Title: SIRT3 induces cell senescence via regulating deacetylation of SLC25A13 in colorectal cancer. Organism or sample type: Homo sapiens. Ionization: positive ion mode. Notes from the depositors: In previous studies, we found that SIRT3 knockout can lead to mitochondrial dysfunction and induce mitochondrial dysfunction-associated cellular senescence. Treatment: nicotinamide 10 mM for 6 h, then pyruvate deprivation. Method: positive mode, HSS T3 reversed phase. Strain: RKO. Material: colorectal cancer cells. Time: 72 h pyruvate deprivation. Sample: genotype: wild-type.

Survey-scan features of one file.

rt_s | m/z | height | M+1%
645 | 112.5193 | 6.3e5 | -
645 | 478.3257 | 5.0e5 | -
645 | 235.1297 | 3.8e5 | -
646 | 296.1449 | 2.5e6 | 38
646 | 317.6582 | 1.0e6 | 41
646 | 99.5123 | 9.6e5 | -
646 | 285.2521 | 6.9e5 | -
646 | 284.9598 | 6.2e5 | -
646 | 286.9566 | 6.1e5 | -
646 | 207.0940 | 5.8e5 | -
646 | 289.0467 | 4.5e5 | -
647 | 429.1886 | 3.8e6 | 22
647 | 338.2590 | 2.2e6 | 20
647 | 214.2519 | 2.0e6 | -
647 | 297.1317 | 1.4e6 | -
647 | 133.0641 | 1.0e6 | -
647 | 151.0747 | 7.2e5 | -
647 | 469.1810 | 6.6e5 | -
647 | 318.6559 | 5.6e5 | -
647 | 188.1061 | 5.2e5 | -
647 | 316.6581 | 4.8e5 | -
647 | 307.1478 | 4.2e5 | -
648 | 80.0498 | 4.2e6 | -
648 | 991.6673 | 1.4e6 | 47
648 | 110.5216 | 1.1e6 | -
648 | 534.2934 | 8.1e5 | -
648 | 316.2831 | 6.7e5 | -
648 | 146.9796 | 3.9e5 | -
649 | 158.9854 | 1.3e6 | -
649 | 306.1502 | 1.1e6 | 45
649 | 123.0801 | 7.0e5 | -
649 | 184.0723 | 6.2e5 | -
649 | 523.2968 | 5.5e5 | 54
649 | 525.2977 | 4.4e5 | -
649 | 255.1578 | 3.5e5 | -
650 | 195.0643 | 2.4e6 | -
650 | 270.3141 | 1.9e6 | 25
650 | 272.2933 | 1.4e6 | 20
650 | 96.8409 | 8.1e5 | -
652 | 118.0496 | 4.8e5 | -
652 | 444.1842 | 3.4e5 | -
653 | 284.2932 | 3.7e6 | 19
653 | 260.2360 | 2.6e6 | 19
653 | 110.5216 | 1.1e6 | -
653 | 421.1082 | 8.4e5 | -
653 | 469.1808 | 8.4e5 | -
653 | 416.1529 | 7.9e5 | -
653 | 288.2517 | 6.2e5 | -
653 | 499.4448 | 5.1e5 | -
653 | 401.2813 | 4.1e5 | -
653 | 399.1265 | 3.8e5 | -
654 | 316.3194 | 4.8e6 | 23
654 | 470.2856 | 3.8e6 | 23
654 | 228.2675 | 3.3e6 | 14
654 | 447.1991 | 2.8e6 | 22
654 | 342.2985 | 1.0e6 | -
654 | 217.7009 | 4.1e5 | -
654 | 139.0747 | 3.9e5 | -
655 | 286.3089 | 2.6e6 | 18
656 | 512.3323 | 6.0e6 | 25
656 | 372.3088 | 2.9e6 | 24
656 | 290.2826 | 1.3e6 | -
656 | 440.2751 | 1.1e6 | 25
656 | 142.1220 | 6.3e5 | -
656 | 404.3350 | 5.9e5 | -
656 | 534.3144 | 3.9e5 | -
656 | 374.3607 | 3.6e5 | -
656 | 210.1843 | 3.4e5 | -
657 | 412.3036 | 1.7e6 | 54
657 | 306.2773 | 1.5e6 | -
657 | 326.2132 | 1.5e6 | -
657 | 271.1527 | 5.8e5 | -
657 | 422.2878 | 5.5e5 | -
657 | 244.2260 | 3.7e5 | -
657 | 163.0746 | 3.6e5 | -
658 | 186.0905 | 4.2e6 | 12
658 | 91.0544 | 4.0e6 | -
658 | 156.9900 | 3.3e6 | -
658 | 332.3142 | 1.1e6 | -
658 | 212.2363 | 1.0e6 | -
658 | 153.9926 | 7.9e5 | -
658 | 313.2357 | 4.9e5 | -
658 | 625.5157 | 4.6e5 | 50
658 | 813.5422 | 4.6e5 | -
658 | 332.2860 | 3.8e5 | -
658 | 286.1998 | 3.7e5 | -
658 | 122.0961 | 3.3e6 | -
658 | 242.2829 | 3.1e6 | 20
658 | 467.3307 | 6.7e5 | -
658 | 492.3425 | 5.8e5 | -
658 | 144.1013 | 3.8e5 | -
658 | 239.1477 | 3.4e5 | -
659 | 256.2985 | 5.9e6 | 18
659 | 345.0851 | 4.4e6 | 19
659 | 440.3119 | 3.1e6 | 24
659 | 335.1041 | 1.1e6 | -
659 | 431.0929 | 4.8e5 | -
659 | 362.2956 | 4.8e5 | -
659 | 108.5174 | 3.8e5 | -
659 | 114.0164 | 3.7e5 | -
660 | 88.0217 | 1.6e6 | -
660 | 435.1650 | 7.5e5 | -
660 | 169.0852 | 4.0e5 | -
660 | 437.1628 | 3.6e5 | -
661 | 223.0954 | 4.7e6 | 14
661 | 273.2522 | 3.1e6 | 17
661 | 110.5216 | 1.2e6 | -
661 | 546.3521 | 8.9e5 | 32
661 | 486.2931 | 8.9e5 | -
661 | 190.0489 | 8.6e5 | -
661 | 221.1615 | 5.2e5 | -
661 | 415.3507 | 5.1e5 | -
661 | 83.0857 | 4.5e5 | -
661 | 411.3559 | 4.4e5 | -
662 | 193.1578 | 3.1e6 | 12
662 | 175.1473 | 2.1e6 | -
662 | 398.3244 | 1.6e6 | -
662 | 109.1010 | 1.6e6 | -
662 | 95.0856 | 1.6e6 | -
662 | 354.3348 | 1.5e6 | 30
662 | 266.1503 | 5.7e5 | -
662 | 100.5100 | 4.5e5 | -
662 | 133.1007 | 3.7e5 | -
663 | 211.1682 | 2.8e6 | 16
663 | 358.2754 | 8.8e5 | -
663 | 229.1788 | 7.3e5 | -
663 | 789.5427 | 5.5e5 | -
663 | 498.2805 | 4.1e5 | -
663 | 165.1631 | 3.9e5 | -
663 | 180.0647 | 3.8e5 | -
663 | 314.3037 | 3.7e5 | -
663 | 701.2123 | 3.7e5 | -
663 | 245.1735 | 3.7e5 | -
663 | 158.1532 | 3.5e5 | -
664 | 150.0907 | 9.0e5 | -
664 | 352.2497 | 5.5e5 | -
664 | 445.1836 | 3.8e5 | -
665 | 382.2332 | 5.2e6 | 22
665 | 272.2205 | 2.4e6 | -
665 | 120.0252 | 2.0e6 | -
665 | 260.1665 | 1.6e6 | -
666 | 141.9827 | 2.1e6 | -
666 | 254.2101 | 2.0e6 | -
666 | 184.9847 | 1.7e6 | -
666 | 426.2956 | 1.6e6 | -
666 | 279.0919 | 5.2e5 | -
666 | 242.2102 | 4.6e5 | -
666 | 494.3584 | 4.4e5 | -
667 | 374.3608 | 2.8e6 | -
667 | 424.2435 | 1.9e6 | 24
667 | 288.1425 | 1.2e6 | -
667 | 614.3631 | 5.8e5 | -
667 | 122.0709 | 4.4e5 | -
667 | 386.3242 | 4.2e5 | -
667 | 464.2770 | 3.6e5 | -
668 | 265.1808 | 5.0e6 | 27
668 | 529.3544 | 3.7e6 | 39
668 | 366.2902 | 8.8e5 | 31
668 | 123.1165 | 8.3e5 | -
668 | 310.1243 | 5.9e5 | -
668 | 408.2908 | 4.2e5 | -
668 | 468.3064 | 2.9e6 | 25
668 | 175.1222 | 2.1e6 | 13
668 | 281.2936 | 1.2e6 | -
668 | 323.2901 | 7.3e5 | -
668 | 470.2857 | 7.2e5 | -
668 | 420.3197 | 7.1e5 | -
668 | 209.0120 | 5.3e5 | -
668 | 269.2098 | 4.6e5 | -
669 | 139.9873 | 5.9e6 | -
669 | 447.1991 | 1.9e6 | -
669 | 280.2481 | 1.7e6 | -
669 | 298.3453 | 1.6e6 | -
669 | 344.3141 | 8.0e5 | -
669 | 111.5189 | 6.8e5 | -
669 | 186.9801 | 6.6e5 | -
669 | 488.2723 | 5.1e5 | -
669 | 226.0110 | 4.4e5 | -
670 | 429.1886 | 5.0e6 | 30
670 | 406.3406 | 1.6e6 | 22
670 | 512.3323 | 1.2e6 | 27
670 | 451.1705 | 7.2e5 | -
670 | 383.3260 | 4.5e5 | -
670 | 527.2935 | 4.3e5 | -
670 | 90.0915 | 4.2e5 | -
671 | 328.3193 | 2.0e6 | -
671 | 446.2150 | 1.3e6 | 30
672 | 242.2829 | 5.8e6 | 16
672 | 273.0895 | 3.1e6 | 21
672 | 207.0165 | 1.4e6 | -
672 | 448.2438 | 1.1e6 | -
672 | 526.3750 | 5.2e5 | -
672 | 400.3763 | 4.9e5 | -
672 | 300.3246 | 4.8e5 | -
672 | 474.2460 | 4.6e5 | -
672 | 132.0347 | 4.1e5 | -
672 | 140.9906 | 3.4e5 | -
673 | 110.5216 | 2.0e6 | -
673 | 482.3787 | 4.3e5 | -
673 | 469.1414 | 4.1e5 | -
